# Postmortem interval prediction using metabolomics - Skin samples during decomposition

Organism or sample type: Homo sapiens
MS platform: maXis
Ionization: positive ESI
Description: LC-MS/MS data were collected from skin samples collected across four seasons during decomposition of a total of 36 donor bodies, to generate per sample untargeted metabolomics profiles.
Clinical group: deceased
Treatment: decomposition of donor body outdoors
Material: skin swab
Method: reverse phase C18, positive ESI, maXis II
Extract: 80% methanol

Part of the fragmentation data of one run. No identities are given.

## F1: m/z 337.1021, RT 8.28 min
major (over 30%): [337.1007]
minor (up to 10%): [108.0891,197.1329,224.1266,227.1725,235.1723,265.1659,319.2443,322.1635]

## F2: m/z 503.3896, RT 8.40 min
major (over 30%): [171.1404,227.2003]
moderate (10 to 30%): [172.1425,228.2043]
minor (up to 10%): [81.9962,175.1364,199.1705,227.0997,273.1758,311.2876,341.3122]

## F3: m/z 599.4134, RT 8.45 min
major (over 30%): [599.4075]
moderate (10 to 30%): [596.4160]
minor (up to 10%): [97.0677,98.9879,170.1529,171.1451,203.1613,227.2027,233.0799,255.2324,298.1749,329.1542,329.2111,342.2071,368.1902,382.9314,386.3392,597.4175]

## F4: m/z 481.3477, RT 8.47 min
major (over 30%): [479.3678,481.3529]
moderate (10 to 30%): [163.1386,198.1018,479.2258,479.2738]
minor (up to 10%): [211.1621,281.2827,380.2911,426.3366]

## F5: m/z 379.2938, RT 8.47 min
major (over 30%): [98.9849]
moderate (10 to 30%): [98.9640,239.1440]
minor (up to 10%): [98.8641,116.9921,207.1140,223.1374,240.1445,377.1391]

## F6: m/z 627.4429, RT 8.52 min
major (over 30%): [624.4791,625.4756]
moderate (10 to 30%): [627.4507]
minor (up to 10%): [130.0921,171.0768,221.2285,251.1745,337.0948,399.2682,425.3098,451.3941,624.3591,625.2902,625.3463]

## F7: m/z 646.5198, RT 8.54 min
major (over 30%): [226.2161,282.2849,643.4794,644.4843,646.5219]
moderate (10 to 30%): [117.0919,171.1527,198.1777,227.2082,255.2326,275.2020,327.1248,446.3551,475.3413,496.4335,519.3709,611.3376,643.4349]

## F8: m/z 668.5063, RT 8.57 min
major (over 30%): [668.5060]
minor (up to 10%): [99.0706,117.0880,155.0225,175.1250,216.1621,227.2055,254.2317,255.2414,261.1909,285.1066,291.2307,372.2509,407.2952,425.3226,442.2869,499.3645,617.4827]

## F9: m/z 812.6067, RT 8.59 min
major (over 30%): [171.1372,199.1684,227.1979,255.2283]
moderate (10 to 30%): [172.1391,256.2306,751.5378,812.6142]
minor (up to 10%): [228.1995,255.1569,729.5227,730.4988,751.5724,752.5231,809.5428,809.5857,810.5446,810.5776]

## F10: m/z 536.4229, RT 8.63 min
major (over 30%): [536.4213]
minor (up to 10%): [149.1226,155.0676,172.1157,191.1096,195.0762,196.1073,255.1392,256.1927,256.2677,257.2013,310.2321,311.3001,337.0702,376.3354,518.4601,534.3714,534.4473]

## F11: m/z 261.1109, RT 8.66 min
major (over 30%): [261.1115]
moderate (10 to 30%): [107.0875]

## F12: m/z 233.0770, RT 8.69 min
major (over 30%): [233.0750]
moderate (10 to 30%): [185.8808]
minor (up to 10%): [214.0749]

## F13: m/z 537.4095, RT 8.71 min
major (over 30%): [537.4095]
moderate (10 to 30%): [255.1606,535.3962]
minor (up to 10%): [109.0780,116.0741,117.0848,211.0960,254.8843,255.1306,261.1812,283.2920,337.0963,372.0915,473.4131,479.4278,508.7911,520.4123,535.3137]

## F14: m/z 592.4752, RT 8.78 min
major (over 30%): [171.1401,199.1748,227.2011,255.2327,592.4672]
moderate (10 to 30%): [115.1102,116.1188,117.0712,157.1343,158.1247,176.1311,187.1553,231.1982,233.1730,255.2056,310.3087,311.2244,473.2740]

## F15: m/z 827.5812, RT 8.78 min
major (over 30%): [827.5914]
moderate (10 to 30%): [227.1967,824.4789,825.5657]
minor (up to 10%): [171.1419,255.2311,338.1018,417.1934,459.2223,517.3779,545.3229,575.2773,823.4166,823.4747,823.5416,823.5817,824.5529,824.6055]

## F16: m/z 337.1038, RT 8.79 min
major (over 30%): [337.1013]
minor (up to 10%): [86.0483,93.0549,100.0680,109.1010,114.0882,154.0903,209.1608,319.2258,321.3217]

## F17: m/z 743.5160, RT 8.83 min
major (over 30%): [743.5211]
moderate (10 to 30%): [741.5112]
minor (up to 10%): [107.0859,185.0789,199.1690,227.1914,233.1611,337.2353,429.3427,441.2865,461.2469,515.3250,595.4462,601.3871,668.3655,739.5366,740.4839,740.5385]

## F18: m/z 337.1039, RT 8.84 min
major (over 30%): [337.0994]
minor (up to 10%): [111.1220,159.1184,163.1521,318.2166,322.3131,333.4072]

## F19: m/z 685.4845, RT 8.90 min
major (over 30%): [685.4852]
minor (up to 10%): [101.0958,117.0907,166.1065,175.1327,211.1434,248.0136,262.2505,274.1692,291.2199,337.2704,349.1655,387.2572,402.1940,662.6373,683.4157,683.4776,683.5135]

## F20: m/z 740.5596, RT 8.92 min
major (over 30%): [740.5645]
minor (up to 10%): [85.0312,116.1141,133.0867,171.1597,227.1542,227.1992,239.1653,307.2132,404.2992,435.2145,487.3175,512.3651,533.4130,595.2861,629.7498,656.4995,737.4883]

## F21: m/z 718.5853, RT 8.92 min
major (over 30%): [226.2196,254.2490,718.5845]
moderate (10 to 30%): [198.1841,227.2119,254.2189,255.2362,255.2533,536.4218]
minor (up to 10%): [123.0821,177.1217,215.1652,242.1979,282.2828,308.3078,537.4291,663.4883,716.5566]

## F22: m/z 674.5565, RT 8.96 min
major (over 30%): [226.2183,227.2178,254.2457,674.5475]
moderate (10 to 30%): [174.1607,227.2510,255.2445,283.2558,464.3370,492.3712,524.4942]
minor (up to 10%): [198.1089,255.1958,257.1918,310.3022,358.2853,526.3402,672.3941]

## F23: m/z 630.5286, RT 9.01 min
major (over 30%): [115.1122,226.2171,254.2394,630.5240]
moderate (10 to 30%): [117.0922,173.1529,175.1323,198.1870,227.2116,231.1973,254.2058,255.2317,293.2068,310.3107,311.2184,323.2949,369.2589,402.3203]

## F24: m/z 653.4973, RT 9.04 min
major (over 30%): [313.2025,337.1065,371.1945,371.2395,411.3669,651.4799,651.5220]
moderate (10 to 30%): [226.2094,255.1965,271.1269,281.2432,323.2315,365.2116,375.2384,407.3080,425.3104,650.4951,651.4340]

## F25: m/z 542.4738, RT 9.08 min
major (over 30%): [226.2159,254.2496,255.2202,282.2765]
moderate (10 to 30%): [110.0756,198.1611,198.1918,253.1512,255.1785,256.2263,332.2851,360.3030,361.3009]
minor (up to 10%): [226.1726,227.2063,282.2457,383.3458,540.4329]

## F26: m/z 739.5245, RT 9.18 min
major (over 30%): [739.5305]
minor (up to 10%): [132.1054,157.1235,172.1433,175.1154,228.2016,283.2054,283.2697,299.1584,315.2484,333.2118,335.1812,567.3938,596.4562,669.3983,673.4958,737.5007,737.5382]

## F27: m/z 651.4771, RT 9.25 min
major (over 30%): [337.1052,651.4798]
moderate (10 to 30%): [338.1054,631.4674,649.4913]
minor (up to 10%): [211.0951,239.1461,281.1330,283.1725,293.2076,336.9636,337.0287,351.2148,375.2231,466.2184,561.4262,648.4099,649.4257]

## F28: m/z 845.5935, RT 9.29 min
major (over 30%): [845.5884]
moderate (10 to 30%): [843.5773]
minor (up to 10%): [101.0935,172.1559,195.0945,217.1680,227.2050,233.1801,567.4227,644.1445,701.4343,738.5364,807.9792,808.0099,841.5751,841.6258,842.5925,843.2532]

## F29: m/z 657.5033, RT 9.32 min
major (over 30%): [657.4976]
moderate (10 to 30%): [158.1152,175.1282,280.2607,308.2404,319.2247,375.2452,637.5318,655.4719,655.5156]
minor (up to 10%): [109.0970,244.0639,307.2503,308.2072,326.2744,341.1946,413.2845,637.5000]

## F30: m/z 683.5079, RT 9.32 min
major (over 30%): [683.5113]
moderate (10 to 30%): [115.0990,173.1081,173.1533,175.1356]
minor (up to 10%): [115.0618,117.0905,227.1130,233.1734,250.2031,255.2199,361.2648,366.1340,369.1989,371.2034,640.0206,680.4823,681.5297]

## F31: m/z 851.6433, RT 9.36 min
major (over 30%): [227.2008,255.2314,283.2661]
moderate (10 to 30%): [199.1655,228.2080,256.2318,284.2658,311.2955]
minor (up to 10%): [171.1361,200.1776,257.2337,283.2219,807.9790,847.5585,848.5911,849.6022,850.0528,851.6546]

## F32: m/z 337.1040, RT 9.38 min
major (over 30%): [337.1022]
minor (up to 10%): [109.0961,142.1193,240.2382,254.2537,321.3035,335.1928]

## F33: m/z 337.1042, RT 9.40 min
major (over 30%): [337.1006]
minor (up to 10%): [163.1441]

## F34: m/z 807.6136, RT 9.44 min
major (over 30%): [227.1986,255.2280]
moderate (10 to 30%): [171.1384,218.0640,311.2867]
minor (up to 10%): [227.1562,228.2080,255.1704,256.2290,283.2410,283.2656,284.2650,311.2238,312.2928,741.5041,741.5508,804.5956,807.6227]

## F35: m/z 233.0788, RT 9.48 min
major (over 30%): [200.1210]
moderate (10 to 30%): [231.1474]

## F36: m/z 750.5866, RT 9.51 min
major (over 30%): [750.5839]
moderate (10 to 30%): [227.2009,334.2492,369.2625]
minor (up to 10%): [221.1430,255.2242,311.2509,327.1814,357.1911,371.2148,420.3394,427.2248,471.2220,471.2897,491.3294,509.3277,697.4908,747.5129]

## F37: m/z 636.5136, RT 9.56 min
major (over 30%): [636.5150]
moderate (10 to 30%): [633.4822,634.4512,634.4937]
minor (up to 10%): [227.1945,228.2069,229.1991,230.2177,233.1643,256.1955,256.2449,261.1140,325.0463,325.2103,337.1208,544.1132,583.3452,632.4817]

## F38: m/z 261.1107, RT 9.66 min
major (over 30%): [261.1076]
moderate (10 to 30%): [261.0578,261.1369]
minor (up to 10%): [261.0322]

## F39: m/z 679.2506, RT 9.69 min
major (over 30%): [337.1040,365.1378]
moderate (10 to 30%): [338.1037,366.1458]
minor (up to 10%): [226.0419,226.9566,256.2364,336.9761,337.0576,355.2556,365.0700,366.1004,367.1461,481.3570,609.4728,613.4581,676.4642,677.5118]

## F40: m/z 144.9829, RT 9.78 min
major (over 30%): [121.9683,144.9812]
minor (up to 10%): [103.9432,105.9585,123.9662,131.9655]

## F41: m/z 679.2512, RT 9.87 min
major (over 30%): [337.1047,365.1367]
moderate (10 to 30%): [338.1097,366.1326]
minor (up to 10%): [226.9519]

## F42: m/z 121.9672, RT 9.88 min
major (over 30%): [121.9678,122.0916]
minor (up to 10%): [122.0583]

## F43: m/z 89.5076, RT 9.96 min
major (over 30%): [87.0049]
moderate (10 to 30%): [79.0031,86.0119,86.9165]

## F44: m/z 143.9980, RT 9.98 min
major (over 30%): [103.9568,114.9643,115.9518,122.0213,132.9703]
moderate (10 to 30%): [92.9534,106.9466,113.9619,117.9823,121.9538,121.9714,131.9465,134.9689,139.8565]
minor (up to 10%): [101.9675,144.0004]

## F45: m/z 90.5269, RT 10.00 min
major (over 30%): [78.4999,87.0049,87.4774,87.5052,88.0063]
